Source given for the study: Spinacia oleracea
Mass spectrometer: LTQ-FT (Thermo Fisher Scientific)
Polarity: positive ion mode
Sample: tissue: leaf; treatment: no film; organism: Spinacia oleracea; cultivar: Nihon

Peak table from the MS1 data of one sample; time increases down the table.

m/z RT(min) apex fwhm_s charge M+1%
810.416 2.13 3.6e5 10 2 84
810.416 4.95 3.3e5 12 2 86
810.417 5.58 2.6e5 14 2 87
810.416 6.13 2.5e5 13 2 87
235.181 6.17 3.0e4 16 1 12
381.080 6.28 9.9e4 13 1 13
490.177 6.28 6.5e4 7 1 17
723.197 6.31 6.2e4 13 1 30
543.133 6.31 2.9e4 13 1 30
649.220 6.34 1.2e5 7 1 29
384.151 6.34 5.5e4 9 1 12
325.108 6.34 4.0e4 9 - -
487.167 6.34 3.8e4 11 1 20
342.140 6.34 3.2e4 9 - -
325.113 6.37 3.0e6 9 1 8
378.036 6.37 3.4e4 21 - -
417.161 6.43 6.3e5 7 1 13
455.116 6.46 1.7e5 7 - -
434.187 6.46 5.8e4 6 - -
691.036 6.49 1.1e5 7 - -
789.751 6.49 1.0e5 7 - -
614.256 6.49 1.0e5 11 - -
614.264 6.49 9.5e4 9 - -
394.887 6.49 8.8e4 9 - -
921.368 6.49 8.6e4 13 - -
425.263 6.49 8.3e4 7 - -
460.700 6.49 7.5e4 9 - -
552.826 6.49 7.3e4 14 - -
552.833 6.49 6.8e4 9 - -
502.580 6.49 6.8e4 11 - -
425.254 6.49 6.3e4 14 - -
394.880 6.49 5.7e4 14 - -
502.571 6.49 5.7e4 11 - -
368.562 6.49 5.2e4 9 - -
460.691 6.49 4.9e4 13 - -
368.551 6.49 4.0e4 14 - -
502.562 6.49 3.9e4 13 - -
235.163 6.49 3.6e4 11 - -
368.554 6.49 3.6e4 9 - -
352.244 6.52 1.5e6 9 - -
469.324 6.52 1.3e6 9 1 22
586.403 6.52 1.0e6 7 1 24
703.482 6.52 4.5e5 5 - -
820.561 6.52 2.3e5 5 - -
691.053 6.52 1.2e5 7 - -
789.778 6.52 1.2e5 11 - -
1382.069 6.52 7.7e4 11 - -
394.894 6.52 5.8e4 13 - -
460.708 6.52 5.3e4 9 - -
394.902 6.52 4.3e4 7 - -
118.086 6.52 3.8e4 7 - -
614.291 6.52 3.6e4 9 - -
269.787 6.52 3.3e4 9 - -
614.275 6.55 1.2e5 9 - -
789.767 6.55 8.1e4 11 - -
507.280 6.55 7.5e4 7 - -
469.315 6.55 5.7e4 7 - -
921.389 6.55 5.6e4 11 - -
425.268 6.55 5.3e4 9 - -
502.588 6.55 5.2e4 14 - -
368.568 6.55 4.1e4 7 - -
691.023 6.64 2.9e4 12 - -
427.096 6.67 3.2e5 7 - -
810.416 6.67 8.0e4 10 2 91
214.051 6.67 3.6e4 7 - -
385.110 6.67 3.1e4 5 - -
360.150 6.69 4.3e4 7 - -
556.168 6.69 3.2e4 7 - -
255.108 6.72 9.8e4 7 - -
293.064 6.72 4.9e4 9 - -
800.304 6.75 6.0e4 6 - -
1065.315 6.75 3.0e4 7 - -
458.187 6.78 2.1e5 8 1 17
325.113 6.85 5.1e5 13 1 11
381.080 6.85 1.3e5 31 - -
649.220 6.85 1.1e5 12 1 29
1027.357 6.85 7.0e4 19 1 40
487.166 6.85 6.1e4 13 1 19
1369.476 6.85 5.4e4 13 1 53
343.124 6.91 1.4e5 17 1 14
667.231 6.91 1.0e5 12 1 24
505.177 6.91 5.1e4 19 1 20
523.188 6.91 3.0e4 21 1 26
685.241 6.94 2.4e5 17 1 24
847.295 6.94 6.0e4 15 1 27
1189.411 6.94 5.2e4 10 1 55
235.181 6.94 3.6e4 10 - -
723.197 7.01 1.2e5 15 1 25
360.150 7.01 9.4e4 26 1 12
702.268 7.01 8.6e4 15 1 32
1065.314 7.01 3.5e4 13 1 38
1044.386 7.01 3.0e4 13 1 48
287.124 7.07 2.7e5 7 1 11
629.241 7.07 2.0e5 7 1 26
677.181 7.07 8.5e4 7 1 25
335.064 7.07 4.2e4 7 - -
543.133 7.10 8.5e4 9 - -
235.181 7.10 4.8e4 37 - -
263.017 7.10 3.2e4 15 - -
522.204 7.13 5.0e4 9 1 22
255.098 7.19 5.9e4 5 - -
348.071 7.24 1.8e5 7 - -
534.146 7.24 8.8e4 7 - -
332.562 7.24 4.6e4 5 - -
339.092 7.24 3.5e4 5 - -
614.236 7.27 3.3e4 12 - -
235.181 7.33 3.6e4 14 1 24
307.084 7.36 1.2e5 25 2 27
460.203 7.39 8.2e4 7 1 14
478.142 7.42 4.9e4 21 - -
360.150 7.51 5.9e4 35 1 13
381.080 7.51 5.2e4 35 - -
235.181 7.71 5.2e4 24 - -
650.208 7.71 3.2e4 22 1 29
308.091 7.74 1.4e5 31 1 12
235.180 7.80 4.3e4 7 - -
235.181 8.00 5.3e4 14 - -
235.181 8.26 5.0e4 10 1 17
235.181 8.68 5.3e4 79 - -
235.181 8.74 4.4e4 19 1 20
308.091 10.22 7.0e5 5 1 9
348.071 10.22 1.2e5 7 - -
330.119 10.24 5.2e4 7 - -
664.118 10.30 5.0e4 9 1 22
332.562 10.30 3.4e4 9 - -
235.181 10.33 5.5e4 45 1 15
235.181 10.46 4.7e4 10 - -
390.103 10.68 5.8e4 26 1 16
235.181 10.70 4.6e4 25 - -
235.181 11.15 4.9e4 31 - -
235.181 11.68 4.8e4 26 - -
198.076 11.68 4.1e4 5 1 12
235.181 11.77 5.6e4 16 1 14
332.134 11.90 3.3e4 5 - -
307.083 11.93 1.3e6 5 1 1
613.160 11.93 4.3e5 5 1 20
307.585 11.93 2.4e5 6 - -
308.082 11.93 1.1e5 6 - -
691.070 11.95 2.9e4 13 - -
330.060 12.03 3.5e4 7 - -
235.181 12.09 5.2e4 9 - -
235.181 12.26 5.2e4 16 - -
245.077 12.29 4.5e4 15 1 9
235.180 12.48 2.9e4 17 - -
235.181 12.66 6.0e4 34 1 18
182.081 12.69 3.0e4 10 1 11
614.296 12.84 3.0e4 6 - -
173.128 12.87 3.5e4 11 - -
268.104 12.92 1.7e6 7 1 9
614.267 12.95 3.0e4 12 - -
235.181 13.01 6.2e4 13 1 16
235.181 13.16 5.8e4 9 1 17
284.099 13.19 2.1e5 9 1 10
235.181 13.41 5.9e4 13 - -
325.140 13.41 3.6e4 8 - -
655.171 13.51 3.2e4 9 - -
235.181 13.82 7.1e4 32 - -
478.138 13.95 3.2e4 9 - -
235.181 14.41 7.9e4 21 - -
198.112 14.79 3.0e4 9 - -
235.181 14.81 7.5e4 30 - -
235.181 15.00 8.0e4 11 1 16
166.086 15.12 5.6e4 10 1 12
207.113 15.12 3.4e4 10 - -
460.194 15.20 5.0e4 9 1 20
235.181 15.29 8.0e4 27 1 16
235.181 15.58 8.2e4 19 1 17
651.453 15.58 4.8e4 8 - -
651.253 15.58 3.8e4 8 - -
651.654 15.58 3.0e4 9 - -
637.046 15.80 4.4e4 7 - -
637.246 15.80 3.9e4 7 - -
636.845 15.80 3.2e4 7 - -
235.181 15.89 8.3e4 32 1 17
313.138 15.92 3.9e4 11 3 36
235.181 16.27 9.1e4 24 1 16
645.251 16.61 6.5e4 8 1 26
235.181 16.70 9.1e4 15 - -
465.202 16.89 1.1e5 9 1 17
346.161 16.92 3.5e4 14 - -
235.181 16.95 9.1e4 7 - -
460.091 17.04 7.6e4 9 1 16
235.181 17.07 9.2e4 48 - -
385.186 17.28 4.7e4 7 1 15
819.220 17.38 7.8e4 8 1 32
965.280 17.41 7.8e4 7 1 45
540.613 17.44 3.5e4 114 - -
307.806 17.50 3.7e5 6 3 37
298.463 17.50 1.1e5 6 - -
235.181 17.50 9.9e4 10 - -
461.206 17.50 5.3e4 6 - -
447.190 17.50 3.3e4 6 - -
810.416 17.52 2.2e5 530 2 79
605.283 17.60 3.8e4 10 1 33
205.097 17.63 1.3e5 7 1 11
235.181 17.69 1.0e5 14 1 17
633.517 17.71 1.7e5 7 - -
633.718 17.71 1.5e5 9 - -
633.316 17.71 1.1e5 7 1 19
633.918 17.71 7.9e4 10 - -
634.118 17.71 4.3e4 9 - -
235.181 17.96 1.1e5 20 1 17
627.157 17.96 3.4e4 7 - -
235.181 18.02 1.1e5 15 1 18
791.295 18.02 4.5e4 6 2 70
791.546 18.02 4.5e4 7 - -
657.167 18.11 3.4e5 7 1 27
695.749 18.23 4.1e4 7 - -
645.251 18.23 3.6e4 9 1 31
696.150 18.23 3.2e4 7 - -
695.950 18.23 3.1e4 9 - -
833.237 18.29 1.5e5 8 1 40
811.920 18.42 3.2e4 366 - -
235.181 18.54 1.1e5 50 1 18
331.486 18.57 1.7e5 6 3 40
496.725 18.57 3.3e4 6 2 56
1118.726 18.57 3.0e4 64 - -
340.829 18.59 3.2e5 8 3 47
510.740 18.59 4.3e4 6 2 51
951.264 18.62 3.6e4 8 1 46
408.180 18.65 1.8e5 7 1 16
965.281 18.65 4.3e4 8 1 51
607.203 18.65 3.4e4 12 1 31
691.084 18.73 4.8e4 14 - -
1048.388 18.76 2.3e6 9 3 179
1258.868 18.76 7.6e4 7 - -
699.609 18.76 6.8e4 7 2 65
614.274 18.76 4.9e4 5 - -
691.058 18.76 4.9e4 9 - -
786.794 18.76 4.4e4 9 2 92
789.776 18.76 4.1e4 9 - -
1048.895 18.76 3.8e4 7 3 111
394.896 18.76 3.3e4 16 - -
460.710 18.76 3.2e4 9 - -
425.272 18.76 3.0e4 9 - -
1157.090 18.79 1.9e5 7 3 148
699.860 18.79 8.8e4 9 - -
691.073 18.79 6.2e4 16 - -
614.295 18.79 5.2e4 11 - -
789.802 18.79 4.8e4 11 - -
552.863 18.79 4.7e4 19 - -
1105.709 18.79 4.4e4 11 - -
1382.118 18.79 4.3e4 11 - -
394.905 18.79 3.7e4 11 - -
502.603 18.79 3.3e4 16 - -
460.721 18.79 3.2e4 12 - -
425.281 18.79 3.2e4 14 - -
235.181 18.85 1.3e5 34 - -
344.134 18.85 2.9e4 7 - -
635.145 18.88 4.1e4 7 - -
634.944 18.88 3.2e4 7 - -
408.180 18.91 1.3e5 7 1 16
819.221 18.97 1.3e5 7 1 30
1029.380 19.00 6.5e4 7 3 181
671.183 19.06 3.9e4 7 - -
1118.726 19.06 2.9e4 25 1 60
1000.702 19.18 3.0e4 7 - -
951.264 19.18 2.9e4 11 1 41
698.044 19.24 3.3e4 9 - -
1043.057 19.27 1.1e6 7 3 173
235.181 19.27 1.3e5 7 1 16
691.042 19.27 3.9e4 10 - -
614.262 19.27 3.9e4 12 - -
552.837 19.27 3.3e4 9 - -
565.250 19.32 6.8e4 7 1 27
965.282 19.32 4.7e4 7 1 32
1178.109 19.32 3.2e4 7 - -
420.187 19.35 3.2e4 7 - -
1127.312 19.38 3.5e5 8 1 52
1081.398 19.38 3.5e4 9 3 153
1118.727 19.42 3.0e4 31 - -
374.145 19.45 3.2e4 10 - -
458.166 19.54 5.3e4 9 1 21
995.269 19.63 3.8e4 7 1 40
1001.374 19.66 2.1e5 7 3 153
235.181 19.69 1.4e5 31 1 17
469.192 19.69 7.4e4 9 1 23
1019.382 19.72 2.2e5 7 3 170
759.200 19.72 1.4e5 7 1 35
659.835 19.72 3.2e4 7 - -
357.119 19.75 3.2e4 9 - -
614.304 19.75 2.9e4 13 - -
963.362 19.79 7.7e4 7 3 155
789.208 19.82 8.1e6 9 1 27
982.369 19.82 5.2e5 7 3 132
235.181 19.82 1.3e5 11 - -
1245.104 19.82 7.7e4 9 3 223
691.061 19.82 4.6e4 17 - -
1473.052 19.82 4.4e4 9 2 166
614.280 19.82 4.1e4 11 - -
552.852 19.82 3.6e4 23 - -
789.183 19.85 2.4e5 9 1 46
657.169 19.85 6.1e4 9 - -
614.264 19.85 3.1e4 27 - -
790.160 19.85 3.0e4 7 - -
585.289 19.88 1.4e5 7 - -
585.039 19.88 1.0e5 7 2 91
691.077 19.88 4.8e4 22 - -
614.291 19.88 4.0e4 19 - -
1382.101 19.88 3.5e4 30 - -
981.370 19.88 3.4e4 7 3 158
585.791 19.88 3.2e4 7 - -
1000.375 19.91 1.2e6 7 3 169
1263.112 19.91 8.5e4 7 3 244
789.788 19.91 4.1e4 17 - -
552.864 19.91 3.4e4 21 - -
921.415 19.91 3.2e4 27 - -
691.045 19.94 3.3e4 23 - -
1006.052 19.94 3.0e4 7 3 146
461.166 19.97 4.2e4 8 - -
1127.314 19.97 3.7e4 8 - -
819.221 19.97 3.1e4 8 - -
995.269 20.00 2.3e5 8 1 58
688.799 20.00 4.9e4 12 - -
602.700 20.00 4.8e4 16 - -
688.512 20.00 4.7e4 10 - -
965.260 20.00 3.3e4 8 - -
688.655 20.04 5.3e4 12 - -
688.942 20.04 4.0e4 12 - -
777.199 20.04 3.8e4 12 - -
602.825 20.04 3.6e4 14 - -
387.202 20.07 4.9e4 10 1 26
863.444 20.07 4.0e4 16 - -
602.950 20.07 3.0e4 19 - -
1141.328 20.10 2.2e5 8 1 55
235.181 20.10 1.3e5 39 1 15
713.231 20.10 8.0e4 8 1 26
706.456 20.10 7.3e4 16 - -
647.835 20.10 7.1e4 14 - -
647.584 20.10 5.8e4 14 3 110
380.033 20.10 5.4e4 428 - -
863.332 20.10 3.8e4 15 - -
374.145 20.10 3.3e4 12 1 22
706.911 20.10 3.3e4 14 - -
777.101 20.14 8.1e4 13 - -
647.668 20.14 7.5e4 10 - -
706.547 20.14 7.5e4 16 - -
647.751 20.14 6.3e4 15 - -
777.000 20.14 5.6e4 16 2 58
777.301 20.14 5.3e4 16 - -
706.729 20.14 5.2e4 13 - -
863.221 20.14 4.1e4 16 3 78
648.002 20.14 3.6e4 19 - -
706.638 20.17 7.6e4 15 - -
777.201 20.17 7.2e4 13 - -
706.820 20.17 4.9e4 13 - -
706.364 20.17 4.6e4 17 - -
776.899 20.17 4.1e4 13 2 120
776.800 20.17 2.9e4 10 - -
694.773 20.23 7.0e4 7 - -
694.974 20.23 4.0e4 9 - -
695.174 20.23 3.4e4 9 - -
641.220 20.23 3.1e4 7 - -
694.573 20.26 6.4e4 9 - -
579.146 20.26 3.4e4 7 - -
563.235 20.29 2.2e5 9 1 27
657.168 20.32 1.1e5 7 1 23
1009.286 20.32 5.0e4 9 1 47
1127.313 20.35 3.2e4 7 1 73
793.301 20.35 3.0e4 9 1 27
714.373 20.38 7.3e4 15 - -
892.715 20.38 5.3e4 13 - -
906.635 20.38 4.8e4 7 2 66
906.383 20.38 4.7e4 7 2 89
649.794 20.38 4.1e4 15 - -
892.465 20.38 3.4e4 9 2 87
793.970 20.38 3.0e4 7 - -
714.473 20.41 8.3e4 13 - -
793.636 20.41 7.2e4 9 - -
649.430 20.41 6.9e4 13 - -
649.521 20.41 5.9e4 15 - -
714.172 20.41 5.7e4 13 2 76
649.613 20.41 5.1e4 13 - -
793.413 20.41 5.1e4 7 3 114
793.524 20.41 4.8e4 13 3 112
649.703 20.41 3.3e4 15 - -
892.340 20.41 3.3e4 7 2 92
595.394 20.41 2.9e4 15 - -
714.273 20.44 8.4e4 13 - -
714.573 20.44 5.5e4 16 - -
892.590 20.44 4.4e4 15 - -
649.339 20.44 4.2e4 17 - -
503.250 20.44 3.7e4 7 1 34
773.215 20.56 5.7e5 8 1 33
235.181 20.60 1.3e5 12 1 14
593.246 20.66 5.6e4 10 - -
431.192 20.66 5.2e4 10 - -
803.224 20.70 1.3e7 8 1 28
671.185 20.70 1.3e5 8 1 32
691.072 20.70 4.1e4 9 - -
614.285 20.70 3.7e4 22 - -
347.077 20.70 3.4e4 8 - -
552.863 20.70 3.2e4 11 - -
1459.394 20.73 1.6e5 7 1 76
235.181 20.73 1.5e5 27 - -
657.166 20.79 8.3e6 7 1 24
1313.333 20.79 4.8e5 7 1 57
614.274 20.79 3.3e4 11 - -
593.246 20.85 1.2e5 7 1 27
610.273 20.85 3.3e4 7 1 23
